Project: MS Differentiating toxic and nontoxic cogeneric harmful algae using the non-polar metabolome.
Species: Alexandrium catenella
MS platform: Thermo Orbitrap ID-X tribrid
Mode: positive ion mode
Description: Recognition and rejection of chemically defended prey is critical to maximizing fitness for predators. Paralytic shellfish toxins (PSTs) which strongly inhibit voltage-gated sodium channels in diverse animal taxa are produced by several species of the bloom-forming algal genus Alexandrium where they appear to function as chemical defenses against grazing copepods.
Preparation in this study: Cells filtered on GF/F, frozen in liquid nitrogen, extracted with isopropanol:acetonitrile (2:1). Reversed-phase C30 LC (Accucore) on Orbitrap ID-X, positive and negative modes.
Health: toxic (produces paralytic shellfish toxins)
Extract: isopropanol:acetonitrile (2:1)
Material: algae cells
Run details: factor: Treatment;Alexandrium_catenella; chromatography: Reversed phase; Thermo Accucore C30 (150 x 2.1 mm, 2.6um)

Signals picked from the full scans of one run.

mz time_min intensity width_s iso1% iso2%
1097.806 6.92 6.6e5 6 - -
1183.892 6.92 5.5e5 2 73 -
985.826 6.92 3.8e5 5 - -
825.661 6.92 3.8e5 3 - -
1172.906 6.92 1.2e6 3 79 34
863.616 6.92 7.9e5 4 55 -
954.718 6.92 7.9e5 6 - -
1371.032 6.92 6.2e5 6 55 -
993.831 6.92 4.7e5 4 - -
1071.769 6.92 4.0e5 6 - -
860.633 6.92 3.6e5 3 - -
932.734 6.93 1.2e6 5 57 -
989.721 6.93 7.3e5 8 54 -
279.159 6.93 7.0e5 8 - -
1202.917 6.93 4.5e5 2 85 -
921.656 6.93 3.6e5 3 - -
812.698 6.94 5.8e5 3 68 -
1478.091 6.94 5.6e5 3 - -
1047.807 6.94 4.8e5 3 - -
1116.880 6.94 3.9e5 2 - -
1214.863 6.94 3.6e5 4 - -
478.389 6.95 3.6e6 24 - -
931.700 6.95 3.1e6 7 67 21
889.632 6.95 2.7e6 4 56 -
968.770 6.95 2.5e6 3 75 -
982.750 6.95 2.3e6 4 72 -
905.685 6.95 1.7e6 6 55 19
996.823 6.95 1.4e6 7 67 25
1009.769 6.95 1.0e6 4 - -
1209.908 6.95 9.3e5 3 75 -
553.441 6.95 8.3e5 3 28 -
915.648 6.95 8.2e5 3 - -
980.770 6.95 8.0e5 3 74 -
860.734 6.95 8.0e5 4 57 -
1052.828 6.95 7.5e5 4 62 -
780.629 6.95 7.2e5 7 - -
973.710 6.95 6.1e5 3 - -
970.807 6.95 5.9e5 10 74 -
786.682 6.95 5.5e5 2 - -
1066.843 6.95 5.4e5 4 48 -
995.790 6.95 5.0e5 3 - -
972.708 6.95 5.0e5 4 - -
994.786 6.95 4.7e5 3 - -
1292.385 6.95 3.9e5 2 86 -
864.766 6.95 3.6e5 4 - -
1044.802 6.96 3.6e6 3 82 -
954.755 6.96 3.6e6 4 71 19
988.739 6.96 3.5e6 3 - -
794.687 6.96 1.3e6 4 66 -
768.672 6.96 8.2e5 4 60 -
1010.838 6.96 8.0e5 6 69 -
810.719 6.96 5.7e5 4 - -
1828.354 6.96 5.3e5 3 - -
448.327 6.96 3.6e5 7 - -
840.729 6.97 1.2e6 4 55 -
796.645 6.97 6.8e5 6 75 -
896.677 6.97 6.0e5 3 79 -
1777.333 6.97 5.4e5 3 150 99
1271.001 6.97 5.2e5 4 111 -
799.643 6.97 3.8e5 3 63 -
1366.093 6.97 3.6e5 3 - -
946.771 6.98 3.1e6 4 60 -
1081.308 6.98 2.8e6 3 96 63
1016.849 6.98 2.0e6 4 81 22
1008.765 6.98 1.2e6 5 - -
1030.865 6.98 1.2e6 4 73 -
976.818 6.98 8.4e5 3 65 -
970.772 6.98 8.1e5 7 - -
1095.324 6.98 8.0e5 3 67 59
1651.288 6.98 7.6e5 2 102 -
948.708 6.98 7.5e5 4 89 -
1313.048 6.98 7.2e5 3 83 42
1782.289 6.98 5.2e5 4 83 -
1078.844 6.98 4.2e5 4 - -
981.637 6.98 3.9e5 4 86 -
951.727 6.98 3.9e5 3 - -
1218.948 6.99 2.6e6 4 92 45
925.711 6.99 1.8e6 4 79 21
890.723 6.99 6.4e5 4 71 -
1657.247 6.99 6.0e5 3 - -
1373.069 6.99 4.9e5 3 101 -
1082.328 6.99 4.9e5 3 89 -
974.802 6.99 3.5e5 7 - -
846.661 7.00 9.6e5 6 60 -
852.729 7.00 8.1e5 4 35 -
900.699 7.00 5.6e5 3 - -
930.752 7.00 4.8e5 4 - -
781.633 7.00 4.3e5 9 - -
464.373 7.00 3.9e5 9 - -
876.708 7.00 3.9e5 3 74 -
855.590 7.00 3.8e5 2 - -
952.760 7.01 1.5e6 8 - -
878.745 7.01 1.3e6 5 61 -
915.705 7.01 1.2e6 4 80 -
964.739 7.01 9.9e5 4 - -
868.703 7.01 9.7e5 4 79 -
822.661 7.01 8.2e5 4 63 -
758.630 7.01 7.9e5 4 66 -
889.690 7.01 5.2e5 6 - -
1003.779 7.01 4.9e5 12 - -
832.703 7.01 4.4e5 6 53 -
813.658 7.01 4.0e5 3 - -
883.700 7.01 3.8e5 5 - -
782.666 7.02 3.4e6 3 54 -
796.682 7.02 2.7e6 4 49 14
884.734 7.02 2.5e6 4 - -
872.677 7.02 1.3e6 7 69 -
965.742 7.02 1.0e6 3 - -
863.616 7.02 6.1e5 3 - -
887.674 7.02 5.1e5 3 - -
892.797 7.02 4.7e5 4 52 -
1428.075 7.02 4.5e5 3 92 -
1573.967 7.02 4.1e5 2 80 -
955.816 7.02 3.5e5 4 - -
941.663 7.03 2.0e6 6 70 -
492.405 7.03 1.6e6 19 - -
808.703 7.03 1.4e6 4 56 -
712.588 7.03 1.4e6 4 52 -
942.755 7.03 8.6e5 4 91 -
892.703 7.03 6.5e5 3 57 -
980.825 7.03 6.0e5 4 95 50
740.619 7.03 5.1e5 6 - -
994.843 7.03 5.0e5 9 - -
928.797 7.03 3.9e5 4 - -
941.742 7.03 3.8e5 6 - -
882.718 7.03 3.2e6 4 70 -
888.699 7.03 3.0e6 4 19 -
1020.801 7.03 2.6e6 3 76 -
952.797 7.03 2.1e6 4 59 -
959.731 7.03 1.5e6 4 71 25
928.760 7.03 1.2e6 6 - -
966.812 7.03 1.2e6 4 55 -
878.781 7.03 1.0e6 4 50 -
1002.776 7.03 9.0e5 8 - -
1024.854 7.03 9.0e5 4 80 -
928.739 7.03 8.3e5 3 83 -
997.805 7.03 6.1e5 3 - -
836.734 7.03 5.4e5 4 41 -
1022.838 7.03 4.8e5 4 79 -
983.811 7.03 4.2e5 6 - -
695.561 7.03 4.2e5 3 - -
472.436 7.03 3.5e5 9 - -
926.781 7.03 3.5e5 4 - -
980.792 7.04 3.2e6 4 74 10
898.692 7.04 1.7e6 4 71 -
1955.412 7.04 9.2e5 2 186 105
1200.959 7.04 8.9e5 3 79 -
1158.818 7.04 8.4e5 3 - -
978.776 7.04 7.4e5 8 - -
983.790 7.04 7.1e5 3 59 -
1937.371 7.04 4.9e5 3 - -
1366.404 7.04 4.4e5 3 97 -
1906.401 7.04 4.2e5 3 101 86
1059.666 7.04 3.9e5 3 - -
997.753 7.04 3.8e5 7 - -
908.734 7.05 4.0e6 4 64 -
1046.817 7.05 3.7e6 4 71 31
967.679 7.05 2.8e6 4 74 29
1606.153 7.05 2.1e6 4 134 83
1013.734 7.05 2.0e6 3 - -
1042.786 7.05 1.1e6 3 55 -
953.764 7.05 1.0e6 9 - -
902.745 7.05 9.1e5 6 78 -
918.776 7.05 8.3e5 3 - -
924.708 7.05 8.1e5 3 - -
1931.412 7.05 7.8e5 3 101 107
918.718 7.05 6.9e5 4 80 -
1381.085 7.05 6.6e5 4 68 -
1029.773 7.05 6.3e5 2 - -
862.750 7.05 5.0e5 4 51 -
869.723 7.05 4.4e5 4 - -
1960.368 7.05 4.1e5 4 - -
974.724 7.06 2.8e6 4 92 40
991.758 7.06 2.3e6 4 28 -
978.812 7.06 1.7e6 4 82 -
1103.773 7.06 8.6e5 4 61 -
988.854 7.06 8.2e5 3 40 -
992.827 7.06 8.0e5 4 100 -
1398.936 7.06 5.9e5 3 83 -
994.330 7.06 5.9e5 3 - -
985.747 7.06 4.9e5 4 - -
913.690 7.06 4.3e5 6 61 -
843.707 7.06 3.9e5 5 - -
784.645 7.07 3.5e6 4 57 13
1224.865 7.07 3.4e6 3 81 49
1124.834 7.07 3.2e6 3 90 25
810.661 7.07 1.2e6 5 48 -
1159.821 7.07 6.6e5 3 - -
854.724 7.07 6.4e5 3 45 -
1007.653 7.07 6.4e5 4 84 -
996.750 7.07 6.0e5 7 - -
1829.365 7.07 5.8e5 3 - -
979.779 7.07 5.7e5 10 - -
772.646 7.07 4.7e5 4 - -
1805.363 7.07 4.7e5 4 118 -
1019.789 7.07 4.6e5 3 - -
1017.764 7.07 4.2e5 7 - -
1379.106 7.08 1.1e6 3 86 52
1250.881 7.08 8.1e5 3 68 36
921.774 7.08 7.7e5 5 - -
